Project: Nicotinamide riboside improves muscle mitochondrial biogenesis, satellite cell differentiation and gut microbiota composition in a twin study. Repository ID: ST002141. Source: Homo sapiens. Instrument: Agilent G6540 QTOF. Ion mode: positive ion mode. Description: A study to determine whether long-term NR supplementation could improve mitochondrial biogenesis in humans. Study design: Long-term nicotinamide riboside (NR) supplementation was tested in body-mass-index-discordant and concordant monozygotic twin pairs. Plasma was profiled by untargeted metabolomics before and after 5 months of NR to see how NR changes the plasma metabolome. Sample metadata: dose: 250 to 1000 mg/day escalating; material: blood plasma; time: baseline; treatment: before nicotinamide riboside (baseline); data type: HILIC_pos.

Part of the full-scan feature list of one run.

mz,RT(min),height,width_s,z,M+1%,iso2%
708.498,1.77,5.0e2,35,-,-,-
665.460,1.77,4.6e2,15,-,-,-
124.040,1.77,4.3e2,4,-,-,-
166.073,1.78,1.5e3,4,-,-,-
210.160,1.78,7.2e2,3,-,-,-
562.349,1.78,5.1e2,6,-,-,-
372.346,1.78,4.3e2,11,-,-,-
195.185,1.78,4.0e2,13,-,-,-
227.173,1.79,1.3e3,17,-,-,-
504.309,1.79,1.1e3,5,-,-,-
336.317,1.79,9.2e2,13,-,-,-
410.344,1.79,3.8e2,10,-,-,-
378.330,1.80,5.4e2,7,-,-,-
266.112,1.81,9.1e2,3,-,-,-
299.139,1.81,8.4e2,5,-,-,-
480.307,1.82,1.8e3,5,1,31,-
302.198,1.82,1.3e3,4,-,-,-
262.253,1.82,6.7e2,21,-,-,-
358.092,1.82,6.2e2,31,-,-,-
272.235,1.82,6.0e2,10,-,-,-
325.200,1.82,5.3e2,4,-,-,-
107.070,1.82,3.8e2,7,-,-,-
384.347,1.83,1.3e3,23,-,-,-
134.118,1.83,9.6e2,6,-,-,-
279.167,1.83,6.2e2,9,-,-,-
309.295,1.83,6.1e2,7,-,-,-
237.231,1.83,5.9e2,13,-,-,-
440.382,1.83,4.6e2,22,-,-,-
538.541,1.83,4.1e2,5,-,-,-
112.049,1.84,5.0e2,5,-,-,-
116.070,1.84,4.6e2,5,-,-,-
386.122,1.84,4.4e2,9,-,-,-
672.522,1.84,4.3e2,7,-,-,-
181.169,1.84,4.0e2,14,-,-,-
398.376,1.84,3.8e2,15,-,-,-
226.083,1.85,1.4e3,4,-,-,-
313.138,1.85,7.1e2,4,-,-,-
428.385,1.85,5.8e2,19,-,-,-
416.147,1.85,4.2e2,3,-,-,-
528.431,1.85,4.1e2,7,-,-,-
396.357,1.85,3.8e2,6,-,-,-
213.140,1.86,4.0e2,5,-,-,-
208.169,1.86,3.8e2,8,-,-,-
139.050,1.87,8.8e2,10,-,-,-
257.222,1.87,6.1e2,15,-,-,-
527.434,1.88,1.3e3,29,-,-,-
260.069,1.88,1.3e3,2,-,-,-
199.084,1.88,1.2e3,4,-,-,-
538.349,1.88,1.0e3,10,-,-,-
337.274,1.88,6.1e2,4,-,-,-
181.071,1.88,5.3e2,3,-,-,-
385.348,1.88,4.7e2,20,-,-,-
287.172,1.88,4.5e2,4,-,-,-
265.116,1.89,1.1e3,4,-,-,-
157.134,1.89,6.5e2,16,-,-,-
339.345,1.90,1.8e3,76,-,-,-
168.123,1.90,9.6e2,4,-,-,-
409.372,1.90,8.6e2,9,-,-,-
562.349,1.90,8.2e2,2,-,-,-
143.154,1.90,6.0e2,7,-,-,-
272.233,1.90,5.4e2,16,-,-,-
417.242,1.90,5.0e2,5,-,-,-
344.229,1.90,3.9e2,3,-,-,-
243.205,1.91,5.0e2,4,-,-,-
280.238,1.91,4.0e2,6,-,-,-
476.274,1.92,1.0e3,5,-,-,-
162.128,1.92,5.6e2,9,-,-,-
199.131,1.94,6.7e2,6,-,-,-
115.069,1.94,5.9e2,4,-,-,-
224.128,1.94,4.7e2,3,-,-,-
372.273,1.94,4.7e2,9,-,-,-
90.935,1.94,4.5e2,11,-,-,-
155.118,1.94,4.4e2,21,-,-,-
185.165,1.94,4.1e2,29,-,-,-
301.120,1.94,3.7e2,6,-,-,-
239.149,1.95,9.4e2,7,-,-,-
364.142,1.95,5.4e2,27,-,-,-
192.106,1.96,2.0e3,2,-,-,-
276.197,1.96,1.2e3,46,-,-,-
206.189,1.96,3.7e2,4,-,-,-
175.080,1.97,9.7e2,2,-,-,-
313.155,1.97,9.3e2,3,-,-,-
282.280,1.97,8.4e2,4,-,-,-
585.478,1.97,4.2e2,22,-,-,-
334.137,1.97,3.8e2,12,-,-,-
227.172,1.98,1.2e3,14,-,-,-
312.154,1.98,8.5e2,5,-,-,-
570.256,1.98,8.3e2,6,-,-,-
1073.561,1.98,6.4e2,4,1,72,-
136.050,1.98,6.2e2,10,-,-,-
615.180,1.98,4.9e2,4,-,-,-
243.207,1.98,4.9e2,10,-,-,-
1051.578,1.99,1.7e3,4,1,53,-
235.120,1.99,1.3e3,3,-,-,-
564.249,1.99,1.2e3,4,1,38,-
206.118,1.99,6.6e2,4,-,-,-
109.076,1.99,6.2e2,10,-,-,-
761.586,1.99,4.1e2,16,-,-,-
289.293,2.00,5.8e2,14,-,-,-
346.129,2.00,3.7e2,6,-,-,-
550.289,2.01,1.3e3,6,-,-,-
1027.578,2.01,1.2e3,4,1,57,47
285.298,2.01,8.0e2,21,-,-,-
548.332,2.01,6.7e2,2,-,-,-
547.398,2.01,5.0e2,8,-,-,-
199.134,2.01,4.7e2,4,-,-,-
542.323,2.01,3.8e2,9,-,-,-
540.249,2.02,1.1e3,5,-,-,-
1003.577,2.02,7.1e2,4,1,73,-
546.255,2.02,5.7e2,6,-,-,-
1049.553,2.02,5.3e2,4,-,-,-
142.097,2.02,4.8e2,6,-,-,-
243.134,2.03,2.0e3,4,-,-,-
229.198,2.03,7.4e2,37,-,-,-
601.263,2.03,5.5e2,6,-,-,-
659.511,2.03,4.9e2,33,-,-,-
408.331,2.03,4.7e2,24,-,-,-
226.179,2.04,9.0e2,19,-,-,-
266.226,2.04,5.1e2,8,-,-,-
537.536,2.05,1.2e3,40,-,-,-
143.153,2.05,5.3e2,5,-,-,-
679.512,2.05,5.2e2,40,-,-,-
525.373,2.05,5.0e2,9,-,-,-
983.612,2.05,4.6e2,5,-,-,-
1005.588,2.05,4.1e2,3,-,-,-
472.372,2.05,4.1e2,6,-,-,-
200.164,2.05,3.9e2,8,-,-,-
312.159,2.06,8.6e2,9,-,-,-
193.142,2.06,5.7e2,37,-,-,-
290.197,2.06,4.5e2,7,-,-,-
440.378,2.06,4.4e2,5,-,-,-
243.288,2.07,9.4e2,3,-,-,-
520.277,2.07,7.0e2,4,-,-,-
521.345,2.07,6.8e2,22,-,-,-
981.589,2.07,5.2e2,5,-,-,-
145.076,2.07,4.8e2,12,-,-,-
111.091,2.07,4.5e2,12,-,-,-
528.429,2.07,4.2e2,7,-,-,-
134.118,2.07,4.1e2,3,-,-,-
180.103,2.08,4.5e2,4,-,-,-
523.266,2.08,4.1e2,4,-,-,-
159.150,2.09,1.8e3,3,-,-,-
378.177,2.09,9.1e2,6,-,-,-
518.265,2.09,8.0e2,4,-,-,-
301.140,2.09,7.0e2,4,-,-,-
282.280,2.09,6.3e2,4,-,-,-
247.106,2.09,6.1e2,5,-,-,-
319.286,2.09,5.6e2,7,-,-,-
199.179,2.09,5.5e2,7,-,-,-
210.161,2.09,5.2e2,12,-,-,-
288.290,2.10,1.8e3,101,-,-,-
147.076,2.10,7.5e2,4,-,-,-
136.075,2.10,5.9e2,5,-,-,-
296.159,2.10,5.0e2,7,-,-,-
283.175,2.10,4.8e2,13,-,-,-
148.112,2.10,3.9e2,13,-,-,-
148.043,2.11,1.2e3,7,-,-,-
312.326,2.11,1.1e3,22,1,33,-
129.066,2.11,5.7e2,6,-,-,-
126.066,2.12,1.5e3,4,-,-,-
147.983,2.12,6.8e2,6,-,-,-
139.050,2.12,6.1e2,7,-,-,-
142.098,2.12,5.7e2,2,-,-,-
498.352,2.12,5.4e2,3,-,-,-
156.113,2.12,5.3e2,17,-,-,-
429.339,2.12,4.1e2,21,-,-,-
227.175,2.13,1.4e3,18,-,-,-
468.310,2.13,7.2e2,7,-,-,-
656.311,2.13,5.2e2,5,-,-,-
288.230,2.13,4.1e2,5,-,-,-
251.185,2.13,3.9e2,4,-,-,-
544.340,2.13,3.9e2,18,-,-,-
300.156,2.14,9.8e2,4,-,-,-
146.118,2.14,7.8e2,5,-,-,-
272.229,2.14,4.8e2,6,-,-,-
171.149,2.14,4.8e2,23,-,-,-
440.384,2.14,4.5e2,4,-,-,-
337.276,2.14,4.2e2,3,-,-,-
111.055,2.14,3.8e2,20,-,-,-
386.120,2.15,5.8e2,9,-,-,-
157.170,2.15,4.8e2,5,-,-,-
251.154,2.15,4.1e2,6,-,-,-
298.115,2.16,1.9e3,4,-,-,-
977.560,2.16,1.8e3,2,1,40,-
522.258,2.16,1.6e3,8,1,34,-
516.248,2.16,1.2e3,4,1,25,-
999.538,2.16,5.1e2,3,-,-,-
460.281,2.16,4.6e2,4,-,-,-
472.373,2.16,4.3e2,4,-,-,-
364.141,2.16,4.3e2,4,-,-,-
234.222,2.17,6.0e2,16,-,-,-
567.179,2.17,5.9e2,4,-,-,-
333.146,2.17,5.3e2,5,-,-,-
119.089,2.17,4.6e2,33,-,-,-
577.207,2.17,4.0e2,4,-,-,-
697.340,2.18,1.5e3,4,1,45,-
244.191,2.18,1.4e3,66,-,-,-
357.686,2.18,1.1e3,5,-,-,-
144.103,2.18,8.6e2,4,-,-,-
322.285,2.18,7.0e2,24,-,-,-
197.128,2.18,4.5e2,7,-,-,-
243.210,2.18,4.1e2,4,-,-,-
931.578,2.19,9.4e2,4,-,-,-
364.307,2.19,5.3e2,9,-,-,-
334.136,2.19,5.2e2,7,-,-,-
289.292,2.19,4.8e2,21,-,-,-
492.248,2.20,6.1e2,4,-,-,-
203.064,2.20,5.8e2,12,-,-,-
688.520,2.20,5.7e2,29,-,-,-
257.222,2.20,5.7e2,3,-,-,-
784.581,2.20,5.5e2,4,-,-,-
929.559,2.20,5.3e2,3,-,-,-
538.539,2.20,5.2e2,67,-,-,-
484.404,2.20,4.8e2,10,-,-,-
325.201,2.20,4.8e2,12,-,-,-
245.187,2.21,1.2e3,4,-,-,-
907.577,2.21,6.8e2,2,-,-,-
230.135,2.21,4.7e2,5,-,-,-
672.528,2.21,4.3e2,9,-,-,-
360.126,2.21,3.9e2,6,-,-,-
498.258,2.22,1.3e3,5,1,31,-
385.350,2.22,5.0e2,7,-,-,-
702.536,2.23,6.1e2,60,-,-,-
224.132,2.23,4.0e2,7,-,-,-
237.231,2.24,6.0e2,7,-,-,-
312.155,2.24,5.3e2,8,-,-,-
271.092,2.25,8.8e2,5,-,-,-
199.130,2.25,7.3e2,7,-,-,-
474.259,2.26,7.1e2,5,-,-,-
410.346,2.26,5.2e2,18,-,-,-
452.276,2.27,1.7e3,6,1,30,-
196.145,2.27,5.1e2,12,-,-,-
111.091,2.27,5.0e2,13,-,-,-
243.206,2.27,4.3e2,6,-,-,-
214.179,2.27,3.9e2,8,-,-,-
299.139,2.28,1.2e3,4,-,-,-
313.329,2.28,4.1e2,10,-,-,-
336.315,2.29,1.1e3,34,-,-,-
378.325,2.29,7.1e2,30,-,-,-
296.151,2.29,6.6e2,4,-,-,-
90.091,2.29,5.4e2,4,-,-,-
213.197,2.29,5.4e2,11,-,-,-
585.476,2.29,4.4e2,16,-,-,-
349.293,2.29,4.3e2,6,-,-,-
212.173,2.29,4.0e2,7,-,-,-
330.099,2.29,3.8e2,6,-,-,-
212.144,2.30,1.2e3,23,-,-,-
145.985,2.30,7.1e2,22,-,-,-
428.382,2.30,5.4e2,13,-,-,-
90.935,2.30,4.7e2,9,-,-,-
153.138,2.30,4.4e2,14,-,-,-
195.149,2.30,4.0e2,5,-,-,-
466.298,2.32,1.6e3,4,1,36,-
262.253,2.32,5.4e2,35,-,-,-
300.201,2.32,4.5e2,12,-,-,-
131.162,2.32,4.2e2,27,-,-,-
181.170,2.32,4.2e2,20,-,-,-
381.340,2.33,6.5e2,7,-,-,-
672.525,2.33,5.6e2,50,-,-,-
319.284,2.33,4.8e2,15,-,-,-
155.117,2.33,4.2e2,24,-,-,-
145.076,2.33,3.9e2,11,-,-,-
334.305,2.34,6.7e2,4,-,-,-
142.096,2.34,6.0e2,10,-,-,-
116.081,2.34,5.6e2,4,-,-,-
365.344,2.34,5.3e2,23,-,-,-
312.157,2.34,4.5e2,7,-,-,-
484.303,2.35,6.8e2,5,-,-,-
226.179,2.35,6.3e2,9,-,-,-
59.060,2.35,5.4e2,9,-,-,-
294.208,2.35,3.8e2,5,-,-,-
428.337,2.36,1.1e3,86,-,-,-
351.329,2.36,6.4e2,22,-,-,-
454.374,2.36,5.8e2,8,-,-,-
488.279,2.36,5.0e2,7,-,-,-
162.127,2.36,4.3e2,10,-,-,-
251.151,2.37,6.0e2,7,-,-,-
344.225,2.37,3.9e2,6,-,-,-
239.151,2.38,9.7e2,8,-,-,-
210.160,2.38,5.8e2,25,-,-,-
193.142,2.38,4.6e2,9,-,-,-
354.340,2.38,4.3e2,10,-,-,-
363.310,2.39,6.7e2,8,-,-,-
381.345,2.39,5.9e2,6,-,-,-
155.082,2.39,4.7e2,7,-,-,-
203.062,2.39,4.6e2,7,-,-,-
528.435,2.39,4.1e2,7,-,-,-
195.123,2.40,1.8e3,75,-,-,-
203.065,2.40,7.8e2,16,-,-,-
158.068,2.40,4.3e2,12,-,-,-
167.154,2.40,3.8e2,10,-,-,-
311.314,2.41,9.5e2,44,-,-,-
158.961,2.41,5.9e2,4,-,-,-
257.225,2.41,4.2e2,5,-,-,-
308.294,2.42,1.7e3,105,-,-,-
141.101,2.42,3.9e2,13,-,-,-
129.102,2.43,8.6e2,5,-,-,-
440.378,2.43,4.3e2,11,-,-,-
759.579,2.43,4.2e2,6,-,-,-
388.258,2.43,4.0e2,9,-,-,-
152.100,2.43,3.7e2,4,-,-,-
150.127,2.44,5.7e2,24,-,-,-
280.239,2.44,4.5e2,13,-,-,-
146.118,2.45,1.6e3,5,-,-,-
266.223,2.45,8.8e2,21,-,-,-
333.301,2.45,7.8e2,29,-,-,-
195.185,2.45,6.5e2,37,-,-,-
174.126,2.45,5.0e2,8,-,-,-
484.408,2.45,4.7e2,6,-,-,-
309.297,2.45,4.5e2,5,-,-,-
566.568,2.45,3.9e2,11,-,-,-
114.054,2.46,9.4e2,6,-,-,-
326.145,2.46,6.8e2,4,-,-,-
440.358,2.46,4.2e2,6,-,-,-
199.129,2.47,8.3e2,18,-,-,-
243.208,2.47,7.2e2,7,-,-,-
422.346,2.47,6.9e2,2,-,-,-
334.138,2.47,4.8e2,12,-,-,-
710.204,2.47,3.9e2,20,-,-,-
557.445,2.49,6.3e2,37,-,-,-
213.196,2.49,6.0e2,15,-,-,-
398.374,2.49,5.3e2,28,-,-,-
195.146,2.50,5.2e2,7,-,-,-
488.297,2.51,1.3e3,6,1,30,-
466.316,2.51,8.1e2,7,-,-,-
250.147,2.51,7.5e2,4,-,-,-
644.493,2.51,6.9e2,51,-,-,-
428.388,2.51,5.3e2,2,-,-,-
214.181,2.51,4.4e2,9,-,-,-
198.158,2.51,3.9e2,18,-,-,-
381.341,2.52,6.9e2,12,-,-,-
430.294,2.53,6.1e2,7,-,-,-
601.467,2.53,4.0e2,4,-,-,-
448.305,2.54,9.4e2,7,1,37,-
272.233,2.54,8.8e2,14,-,-,-
242.222,2.54,7.0e2,13,-,-,-
289.293,2.54,6.4e2,2,-,-,-
158.117,2.54,5.0e2,6,-,-,-
147.983,2.54,4.7e2,9,-,-,-
410.369,2.54,3.9e2,8,-,-,-
406.204,2.54,3.7e2,6,-,-,-
226.179,2.56,6.2e2,4,-,-,-
472.373,2.56,4.4e2,18,-,-,-
237.233,2.57,6.3e2,18,-,-,-
283.175,2.57,4.2e2,6,-,-,-
784.583,2.57,3.9e2,15,-,-,-
212.143,2.58,1.0e3,15,-,-,-
243.133,2.58,7.3e2,6,-,-,-
279.168,2.58,7.0e2,6,-,-,-
760.587,2.58,6.8e2,4,-,-,-
288.087,2.58,4.6e2,10,-,-,-
685.436,2.58,4.4e2,6,-,-,-
122.081,2.59,1.4e3,11,-,-,-
382.378,2.59,7.7e2,8,-,-,-
354.340,2.59,5.4e2,10,-,-,-
498.405,2.59,4.8e2,9,-,-,-
319.283,2.59,4.2e2,14,-,-,-
406.329,2.59,4.1e2,8,-,-,-
786.597,2.59,3.8e2,15,-,-,-
330.098,2.59,3.8e2,22,-,-,-
259.014,2.60,1.4e3,4,-,-,-
302.197,2.60,9.7e2,3,-,-,-
359.124,2.60,6.9e2,12,-,-,-
346.130,2.60,4.9e2,6,-,-,-
659.517,2.60,4.5e2,8,-,-,-
105.042,2.60,4.1e2,6,-,-,-
336.315,2.61,1.1e3,5,-,-,-
428.382,2.61,7.0e2,7,-,-,-
386.126,2.61,5.8e2,9,-,-,-
364.304,2.61,4.2e2,7,-,-,-
541.453,2.61,4.2e2,6,-,-,-
190.050,2.62,1.4e3,4,-,-,-
469.393,2.62,7.8e2,9,-,-,-
386.122,2.62,6.7e2,7,-,-,-
229.198,2.62,6.3e2,17,-,-,-
266.171,2.62,4.2e2,9,-,-,-
665.462,2.62,4.0e2,23,-,-,-
251.152,2.63,6.6e2,7,-,-,-
759.573,2.63,5.2e2,11,-,-,-
312.157,2.63,5.0e2,12,-,-,-
372.273,2.63,4.9e2,13,-,-,-
484.406,2.63,4.3e2,9,-,-,-
222.112,2.64,4.3e2,7,-,-,-
145.076,2.64,3.8e2,4,-,-,-
146.117,2.65,1.1e3,4,-,-,-
406.203,2.65,4.3e2,4,-,-,-
211.144,2.65,4.2e2,5,-,-,-
146.118,2.66,1.6e3,5,-,-,-
337.143,2.66,8.1e2,24,-,-,-
325.200,2.66,5.4e2,9,-,-,-
156.113,2.66,4.0e2,7,-,-,-
256.174,2.66,4.0e2,7,-,-,-
299.139,2.67,1.3e3,5,-,-,-
227.176,2.67,1.2e3,10,-,-,-
209.102,2.67,9.2e2,4,-,-,-
257.222,2.67,6.2e2,14,-,-,-
440.381,2.67,5.8e2,9,-,-,-
199.126,2.67,5.4e2,4,-,-,-
675.674,2.67,5.3e2,9,-,-,-
679.513,2.67,4.9e2,8,-,-,-
